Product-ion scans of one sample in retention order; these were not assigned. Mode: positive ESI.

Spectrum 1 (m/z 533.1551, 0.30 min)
high (over 50%): 191.0399 200.0442 281.0707
mid (10 to 50%): 182.0323 209.0501 219.0179 272.0646 279.0390 321.0507 362.0961
low (up to 10%): 127.0397 145.0500 155.0285 249.0273 261.0276 263.0601 282.0745 291.0391 363.0993 381.0683 399.0799 441.0933

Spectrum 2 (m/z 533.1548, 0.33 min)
high (over 50%): 191.0394 200.0442 272.0639 281.0701
mid (10 to 50%): 127.0395 145.0487 182.0330 209.0496 219.0187 261.0234 263.0603 279.0397 321.0510 362.0966 399.0824 441.0928
low (up to 10%): 109.0292 170.0348 249.0247 282.0671 291.0381 322.0453 351.0617 381.0679

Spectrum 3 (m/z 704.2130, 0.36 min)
high (over 50%): 365.1054
mid (10 to 50%): 145.0508 163.0601 281.0688 362.0990 366.1110
low (up to 10%): 203.0526

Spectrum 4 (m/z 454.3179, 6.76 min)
high (over 50%): 136.0615 454.3174
low (up to 10%): 137.0640

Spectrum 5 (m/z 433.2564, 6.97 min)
high (over 50%): 136.0604 433.2548
mid (10 to 50%): 331.2249 430.3157 431.3242
low (up to 10%): 95.0868 373.2470

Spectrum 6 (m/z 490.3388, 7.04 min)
high (over 50%): 136.0612
mid (10 to 50%): 137.0650 490.3381
low (up to 10%): 113.0571 277.2522 295.2602 388.3122 472.3264

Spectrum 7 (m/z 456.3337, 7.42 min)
high (over 50%): 136.0614 456.3337
low (up to 10%): 137.0627

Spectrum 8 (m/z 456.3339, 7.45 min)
high (over 50%): 136.0615 456.3337
low (up to 10%): 137.0647

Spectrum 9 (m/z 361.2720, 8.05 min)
high (over 50%): 361.2714
mid (10 to 50%): 98.9764 116.9868 189.1231 198.1276
low (up to 10%): 109.1017 133.0663 134.9963 168.1203 177.1195 186.1243 190.1243 207.1328 358.7658

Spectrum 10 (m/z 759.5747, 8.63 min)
high (over 50%): 403.2826
mid (10 to 50%): 184.0736 379.2829 404.2857
low (up to 10%): 380.2851

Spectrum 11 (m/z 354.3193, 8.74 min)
high (over 50%): 113.0597
mid (10 to 50%): 95.0489 277.2530 295.2629
low (up to 10%): 87.0425 114.0642 121.1005 278.2544 296.2679

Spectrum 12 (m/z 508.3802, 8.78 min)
high (over 50%): 508.3793
mid (10 to 50%): 450.3362 462.3729
low (up to 10%): 404.3201 451.3400 463.3826

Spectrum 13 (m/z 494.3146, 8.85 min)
high (over 50%): 494.3111
mid (10 to 50%): 309.2817 381.3023

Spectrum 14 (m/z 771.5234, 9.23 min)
high (over 50%): 195.0023
mid (10 to 50%): 184.0708 577.5294 771.5197
low (up to 10%): 194.9642 385.2409 578.5212 579.5284 599.4946

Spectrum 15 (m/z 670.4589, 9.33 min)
high (over 50%): 670.4551
mid (10 to 50%): 622.0254
low (up to 10%): 186.1246 505.3380

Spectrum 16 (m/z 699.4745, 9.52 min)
high (over 50%): 699.4777
low (up to 10%): 389.2498 447.2932

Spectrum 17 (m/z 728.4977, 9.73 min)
high (over 50%): 728.5007
low (up to 10%): 117.0906 184.0767 389.2529

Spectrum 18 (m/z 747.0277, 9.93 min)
high (over 50%): 577.5186
mid (10 to 50%): 184.0726 447.2962 578.5223 603.5312
low (up to 10%): 117.0917 157.1271 284.8149 339.2874 389.2508 505.3433 563.3826 579.5237 604.5363 605.5545 621.4233 679.4703

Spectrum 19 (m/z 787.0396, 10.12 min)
high (over 50%): 184.0730 787.0408
mid (10 to 50%): 785.5355
low (up to 10%): 185.0760

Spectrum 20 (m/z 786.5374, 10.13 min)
high (over 50%): 184.0730 786.5388
low (up to 10%): 185.0751

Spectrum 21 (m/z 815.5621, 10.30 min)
high (over 50%): 815.5588
mid (10 to 50%): 184.0733
low (up to 10%): 117.0884 175.1318 186.1204 215.1436 284.8054 337.1064 389.2582 505.3343 563.3752 675.6293

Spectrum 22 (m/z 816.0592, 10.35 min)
high (over 50%): 816.0616
mid (10 to 50%): 184.0727 814.5420
low (up to 10%): 190.9031 284.8184 389.2579 447.2925 563.3893 621.4147 675.6181

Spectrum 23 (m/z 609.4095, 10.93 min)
high (over 50%): 609.4100
low (up to 10%): 280.2599 380.2444

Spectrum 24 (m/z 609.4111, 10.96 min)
high (over 50%): 609.4123
low (up to 10%): 280.2666

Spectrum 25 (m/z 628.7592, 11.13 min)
high (over 50%): 628.7584
low (up to 10%): 625.0501

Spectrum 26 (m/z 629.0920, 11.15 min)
high (over 50%): 629.0919
low (up to 10%): 313.1966 389.2429 505.3376

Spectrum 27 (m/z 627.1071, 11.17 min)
high (over 50%): 624.0339
mid (10 to 50%): 389.2508 467.3101 505.3344 542.0161 623.0374 625.0406
low (up to 10%): 117.0892 409.2718 447.2933 496.3249 563.3768 585.5306 622.0225

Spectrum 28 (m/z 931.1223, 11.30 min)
high (over 50%): 931.1201
low (up to 10%): 417.2403 707.4680 765.4841 823.5459 881.5955 928.1566

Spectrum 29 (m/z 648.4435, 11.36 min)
high (over 50%): 648.4420
low (up to 10%): 438.2812

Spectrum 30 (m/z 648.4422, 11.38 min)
high (over 50%): 648.4398
low (up to 10%): 371.2341 389.2514 438.2908 447.2921 467.8194 496.8414 621.4161

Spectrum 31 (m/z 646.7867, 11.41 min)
high (over 50%): 371.2335 389.2489 438.2906 447.2934 505.3431
mid (10 to 50%): 380.2434 621.4142

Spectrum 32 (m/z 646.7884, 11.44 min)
high (over 50%): 380.2495 409.2644 438.2868 447.2975 467.3127 467.8135 496.8355 563.3799 632.0969

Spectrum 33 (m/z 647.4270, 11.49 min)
high (over 50%): 647.4233
mid (10 to 50%): 409.2688 438.2790 447.3055 505.3340 621.4218
low (up to 10%): 632.0873

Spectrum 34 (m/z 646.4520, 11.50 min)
high (over 50%): 380.2430 409.2664 563.3807 621.4141 632.4222

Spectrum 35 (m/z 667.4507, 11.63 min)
high (over 50%): 667.4490
low (up to 10%): 331.2171 371.2418 409.7661 438.2844 467.3070 621.4131 651.4284

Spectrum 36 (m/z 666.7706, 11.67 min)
high (over 50%): 666.7699
low (up to 10%): 157.1079 313.2055 380.2391 389.2478 467.3007 481.3063 510.3352 621.4225 651.7589

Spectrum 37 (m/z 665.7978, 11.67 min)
high (over 50%): 87.0425 380.2471 394.7440 409.2683 475.2946 481.3034 591.3824 621.4211 652.1011 663.4300

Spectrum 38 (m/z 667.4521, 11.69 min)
high (over 50%): 667.4519
low (up to 10%): 380.2491 389.2481 438.2808 447.2964 452.2959 467.3106 475.2878 496.3297 554.3773 563.3828 621.4175 651.4257 652.1124

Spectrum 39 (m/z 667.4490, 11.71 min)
high (over 50%): 667.4531
low (up to 10%): 233.1726 331.2105 380.2535 389.2492 409.2596 438.2917 447.2952 481.3027 505.3398 539.3513 563.3813 651.4406 652.1050

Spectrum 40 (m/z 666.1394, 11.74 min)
high (over 50%): 175.1329 380.2471 389.2482 409.2693 409.7637 438.2847 438.7883 505.3296 621.4312 622.0385 651.4265
mid (10 to 50%): 117.0912 663.4644

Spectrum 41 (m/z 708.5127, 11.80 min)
high (over 50%): 495.2669 551.3298 607.3943 663.4556 664.4575
mid (10 to 50%): 496.2731 552.3325 608.3961 665.4705
low (up to 10%): 439.2077 553.3361 609.3973 663.3026 705.8158 708.5191

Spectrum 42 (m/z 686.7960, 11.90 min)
high (over 50%): 686.7947
mid (10 to 50%): 670.7741
low (up to 10%): 87.0456 351.2298 365.2204 394.2474 417.2498 452.7949 467.3138 475.2905 481.3033 482.3200 671.1234 671.7985

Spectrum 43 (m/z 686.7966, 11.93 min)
high (over 50%): 686.7958
low (up to 10%): 313.2007 371.2493 423.2610 447.3012 467.3105 475.2877 481.8099 670.7892 671.1202 671.4587

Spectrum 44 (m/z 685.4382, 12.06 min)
high (over 50%): 685.4380
mid (10 to 50%): 615.4974 616.5068 683.4292
low (up to 10%): 505.3322

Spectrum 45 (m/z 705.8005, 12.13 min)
high (over 50%): 705.7982
low (up to 10%): 417.2467 533.3412 641.5182 642.5079 690.1297 690.4697 690.8022 703.5402

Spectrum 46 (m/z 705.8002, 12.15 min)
high (over 50%): 705.7985
mid (10 to 50%): 641.5108 690.1274 690.7935 703.5485
low (up to 10%): 417.2590 423.2598 481.7992 539.3385 642.5148 690.4548

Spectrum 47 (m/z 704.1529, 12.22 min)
high (over 50%): 591.3632 690.4719

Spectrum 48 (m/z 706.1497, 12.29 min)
high (over 50%): 706.1476
mid (10 to 50%): 703.5474
low (up to 10%): 496.3406 690.4659 704.5475

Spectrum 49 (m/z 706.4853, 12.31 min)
high (over 50%): 706.4850
mid (10 to 50%): 703.5516
low (up to 10%): 447.2904 679.4633 690.7928

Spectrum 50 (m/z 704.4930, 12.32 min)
high (over 50%): 351.2297 409.7622 438.2683 690.4771

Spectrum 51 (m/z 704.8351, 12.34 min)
high (over 50%): 186.1269 409.2703 409.7747 447.2943 467.3076 505.3383 679.4599

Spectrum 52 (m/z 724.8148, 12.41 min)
high (over 50%): 724.8152
mid (10 to 50%): 685.4366 707.4489 710.1489
low (up to 10%): 452.7879 686.4410

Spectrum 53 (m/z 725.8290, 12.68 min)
high (over 50%): 725.8285
mid (10 to 50%): 685.4329
low (up to 10%): 438.2847 686.4406

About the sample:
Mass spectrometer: maXis
Study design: Untargeted metabolomics of a plate of diverse complex foods from the Global FoodOmics project, extracted with ethanol. The runs cover many different foods with no controlled comparison, plus solvent blanks and a standard mix.
Method: C18 RP-UHPLC, maXis Impact, positive LC-MS/MS
Run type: blank
Project: GFOP - Food - Plate13 complex
Accession: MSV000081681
